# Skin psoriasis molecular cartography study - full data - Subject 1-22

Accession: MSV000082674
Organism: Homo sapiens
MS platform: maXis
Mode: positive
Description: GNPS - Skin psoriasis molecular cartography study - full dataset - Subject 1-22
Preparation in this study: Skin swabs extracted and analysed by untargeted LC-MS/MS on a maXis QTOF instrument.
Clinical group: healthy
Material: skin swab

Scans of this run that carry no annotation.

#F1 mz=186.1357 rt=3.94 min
> 90.950 <9>
> 93.035 <9>
> 97.967 <6>
> 107.055 <4>
> 115.057 <6>
> 121.065 <6>
> 125.060 <6>
> 127.091 <13>
> 145.106 <20>
> 146.106 <12>
> 162.968 <6>
> 163.114 <100>
> 164.112 <14>
> 181.126 <76>
> 181.954 <6>
> 182.122 <6>

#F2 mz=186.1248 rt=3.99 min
> 97.046 <7>
> 102.970 <7>
> 107.088 <7>
> 121.070 <6>
> 127.094 <14>
> 139.093 <8>
> 145.106 <6>
> 163.114 <96>
> 164.025 <5>
> 164.114 <20>
> 169.120 <5>
> 181.020 <7>
> 181.125 <59>
> 181.947 <7>
> 184.132 <6>
> 186.128 <100>

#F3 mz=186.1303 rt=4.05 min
> 89.041 <5>
> 93.040 <5>
> 127.095 <17>
> 130.967 <6>
> 135.082 <6>
> 145.103 <19>
> 161.101 <7>
> 162.010 <5>
> 163.115 <100>
> 164.111 <7>
> 167.072 <8>
> 168.094 <4>
> 169.985 <6>
> 181.125 <33>
> 182.125 <13>
> 186.130 <77>

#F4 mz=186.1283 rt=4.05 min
> 111.044 <4>
> 127.097 <8>
> 152.026 <6>
> 163.115 <100>
> 164.116 <20>
> 181.124 <31>
> 182.125 <6>
> 186.130 <79>

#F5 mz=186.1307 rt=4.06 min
> 89.037 <4>
> 127.088 <6>
> 128.094 <5>
> 128.951 <5>
> 145.104 <17>
> 155.954 <4>
> 157.048 <6>
> 163.114 <97>
> 164.060 <5>
> 164.113 <9>
> 167.106 <5>
> 181.127 <28>
> 186.130 <100>

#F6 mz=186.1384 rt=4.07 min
> 99.064 <5>
> 107.049 <6>
> 127.093 <7>
> 128.095 <4>
> 145.105 <13>
> 163.115 <100>
> 181.126 <36>
> 181.949 <5>

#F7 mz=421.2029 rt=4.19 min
> 89.055 <35>
> 133.092 <44>
> 175.103 <32>
> 177.114 <28>
> 211.035 <20>
> 213.103 <29>
> 225.128 <42>
> 227.130 <25>
> 231.124 <59>
> 245.138 <76>
> 251.147 <36>
> 279.144 <26>
> 297.139 <26>
> 343.154 <55>
> 383.184 <79>
> 401.193 <100>
> 419.192 <20>
> 421.203 <30>

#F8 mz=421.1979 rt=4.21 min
> 87.042 <37>
> 126.100 <37>
> 197.135 <53>
> 201.090 <35>
> 213.133 <59>
> 215.125 <34>
> 227.151 <33>
> 231.124 <50>
> 245.138 <100>
> 261.130 <52>
> 265.123 <44>
> 269.152 <35>
> 384.188 <38>
> 401.199 <61>
> 402.202 <65>
> 403.197 <41>
> 419.237 <35>
> 421.192 <36>

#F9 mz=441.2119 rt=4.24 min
> 117.090 <7>
> 131.070 <5>
> 133.088 <7>
> 178.118 <5>
> 193.998 <7>
> 195.076 <7>
> 231.098 <6>
> 233.169 <13>
> 247.153 <9>
> 275.073 <3>
> 289.201 <6>
> 291.221 <8>
> 299.151 <4>
> 351.000 <4>
> 360.256 <7>
> 419.126 <5>
> 425.321 <4>
> 441.216 <100>

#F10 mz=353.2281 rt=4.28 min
> 183.103 <19>
> 196.072 <18>
> 213.043 <11>
> 235.092 <5>
> 265.217 <11>
> 285.090 <15>
> 302.911 <8>
> 311.154 <15>
> 315.200 <12>
> 315.344 <5>
> 319.194 <6>
> 332.324 <12>
> 335.233 <32>
> 349.227 <12>
> 351.228 <12>
> 353.226 <100>

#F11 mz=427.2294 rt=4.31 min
> 89.062 <20>
> 133.081 <16>
> 167.074 <14>
> 171.036 <18>
> 175.098 <13>
> 178.118 <21>
> 183.059 <12>
> 191.098 <18>
> 193.062 <13>
> 204.060 <20>
> 204.970 <13>
> 288.123 <16>
> 295.112 <14>
> 307.155 <14>
> 321.121 <14>
> 382.266 <14>
> 425.212 <17>
> 427.230 <100>

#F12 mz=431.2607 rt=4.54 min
> 89.060 <5>
> 136.038 <3>
> 165.116 <4>
> 177.110 <10>
> 205.115 <3>
> 211.991 <3>
> 226.080 <3>
> 239.054 <4>
> 332.952 <4>
> 349.255 <5>
> 359.262 <3>
> 379.263 <4>
> 395.280 <3>
> 396.285 <4>
> 401.197 <6>
> 413.203 <4>
> 415.224 <4>
> 431.261 <100>

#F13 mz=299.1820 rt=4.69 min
> 135.056 <20>
> 136.074 <12>
> 166.134 <14>
> 192.108 <14>
> 240.225 <28>
> 265.096 <17>
> 276.057 <15>
> 281.242 <12>
> 297.071 <11>
> 299.183 <100>

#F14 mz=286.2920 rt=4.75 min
> 135.083 <4>
> 240.232 <100>
> 241.240 <16>
> 279.066 <4>
> 286.290 <17>

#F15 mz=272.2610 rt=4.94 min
> 137.099 <100>
> 254.243 <83>

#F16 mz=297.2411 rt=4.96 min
> 94.073 <18>
> 123.046 <13>
> 127.111 <17>
> 135.118 <15>
> 137.134 <18>
> 149.130 <12>
> 162.009 <16>
> 171.025 <12>
> 205.158 <12>
> 227.075 <13>
> 235.103 <13>
> 237.113 <11>
> 256.141 <14>
> 258.043 <12>
> 277.220 <12>
> 279.229 <100>
> 280.239 <23>
> 280.272 <25>

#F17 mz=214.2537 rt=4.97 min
> 156.954 <18>
> 162.003 <27>
> 171.193 <18>
> 195.135 <13>
> 197.236 <5>
> 214.255 <100>

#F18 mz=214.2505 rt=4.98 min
> 143.994 <13>
> 157.099 <15>
> 179.105 <15>
> 193.004 <8>
> 214.252 <100>

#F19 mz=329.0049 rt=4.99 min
> 91.059 <28>
> 98.984 <59>
> 119.049 <38>
> 135.040 <29>
> 157.102 <23>
> 174.992 <100>
> 176.991 <42>
> 181.119 <31>
> 209.082 <23>
> 232.147 <25>
> 247.203 <25>
> 250.992 <24>
> 251.995 <21>
> 253.000 <52>
> 287.128 <27>
> 293.207 <21>
> 327.000 <21>
> 329.005 <30>

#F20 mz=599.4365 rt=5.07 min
> 101.095 <24>
> 117.091 <52>
> 171.145 <36>
> 175.126 <56>
> 177.108 <25>
> 209.168 <28>
> 221.142 <31>
> 229.139 <23>
> 233.176 <55>
> 234.180 <23>
> 276.096 <32>
> 283.094 <29>
> 291.219 <100>
> 308.221 <30>
> 331.095 <34>
> 349.260 <39>
> 408.316 <27>
> 599.430 <80>

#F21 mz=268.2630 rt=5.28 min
> 119.049 <7>
> 188.861 <7>
> 202.872 <5>
> 207.099 <6>
> 211.204 <5>
> 239.259 <8>
> 245.096 <7>
> 251.156 <11>
> 268.260 <100>

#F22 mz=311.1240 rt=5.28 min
> 107.085 <27>
> 163.156 <18>
> 175.105 <20>
> 179.139 <20>
> 181.118 <15>
> 203.128 <16>
> 227.165 <15>
> 237.114 <20>
> 259.200 <20>
> 277.209 <15>
> 291.198 <24>
> 292.191 <10>
> 295.225 <72>
> 309.100 <5>
> 311.127 <100>

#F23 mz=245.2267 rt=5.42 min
> 96.086 <2>
> 109.102 <16>
> 166.171 <5>
> 180.179 <5>
> 181.979 <3>
> 183.176 <8>
> 226.214 <9>
> 227.199 <38>
> 228.207 <7>
> 245.230 <100>

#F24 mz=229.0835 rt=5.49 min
> 105.033 <18>
> 106.094 <1>
> 117.068 <6>
> 151.039 <22>
> 152.032 <5>
> 165.089 <7>
> 177.015 <5>
> 181.954 <3>
> 188.967 <8>
> 193.164 <8>
> 204.961 <6>
> 229.086 <100>

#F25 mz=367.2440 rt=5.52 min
> 97.065 <12>
> 189.164 <10>
> 237.105 <9>
> 269.216 <7>
> 277.211 <10>
> 295.090 <11>
> 307.118 <8>
> 307.209 <7>
> 313.193 <9>
> 321.245 <5>
> 360.093 <11>
> 365.180 <13>
> 365.220 <15>
> 365.261 <11>
> 367.240 <100>

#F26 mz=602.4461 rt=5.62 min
> 89.059 <11>
> 117.088 <7>
> 133.086 <10>
> 149.100 <5>
> 177.112 <5>
> 227.124 <4>
> 252.987 <4>
> 264.902 <5>
> 271.100 <4>
> 273.066 <5>
> 283.170 <4>
> 305.172 <7>
> 427.235 <5>
> 434.190 <4>
> 460.282 <5>
> 567.323 <4>
> 585.426 <35>
> 602.447 <100>

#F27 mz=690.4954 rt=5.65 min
> 89.056 <7>
> 117.089 <8>
> 171.175 <17>
> 175.087 <7>
> 177.117 <12>
> 179.122 <8>
> 227.132 <9>
> 249.139 <9>
> 279.230 <7>
> 335.212 <6>
> 365.229 <6>
> 366.233 <7>
> 403.128 <7>
> 431.245 <7>
> 493.273 <7>
> 535.338 <7>
> 613.545 <7>
> 690.498 <100>

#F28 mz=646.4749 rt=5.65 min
> 97.066 <6>
> 133.086 <20>
> 155.107 <5>
> 169.087 <5>
> 171.054 <7>
> 171.170 <6>
> 177.110 <14>
> 252.137 <5>
> 350.188 <5>
> 379.160 <5>
> 381.249 <6>
> 383.177 <5>
> 391.229 <6>
> 394.914 <6>
> 425.127 <5>
> 483.136 <7>
> 630.453 <8>
> 646.474 <100>

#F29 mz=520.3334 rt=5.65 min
> 117.088 <6>
> 169.053 <5>
> 184.073 <100>
> 185.070 <12>
> 186.088 <6>
> 189.042 <5>
> 214.122 <5>
> 240.090 <5>
> 291.220 <6>
> 311.220 <4>
> 407.235 <5>
> 518.341 <6>

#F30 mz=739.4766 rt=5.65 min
> 133.089 <5>
> 247.155 <5>
> 267.154 <5>
> 309.196 <5>
> 361.191 <4>
> 365.255 <8>
> 383.216 <5>
> 387.228 <4>
> 393.264 <5>
> 409.265 <5>
> 409.314 <4>
> 431.180 <6>
> 483.196 <5>
> 657.381 <5>
> 697.289 <4>
> 709.255 <4>
> 737.500 <100>
> 739.482 <87>
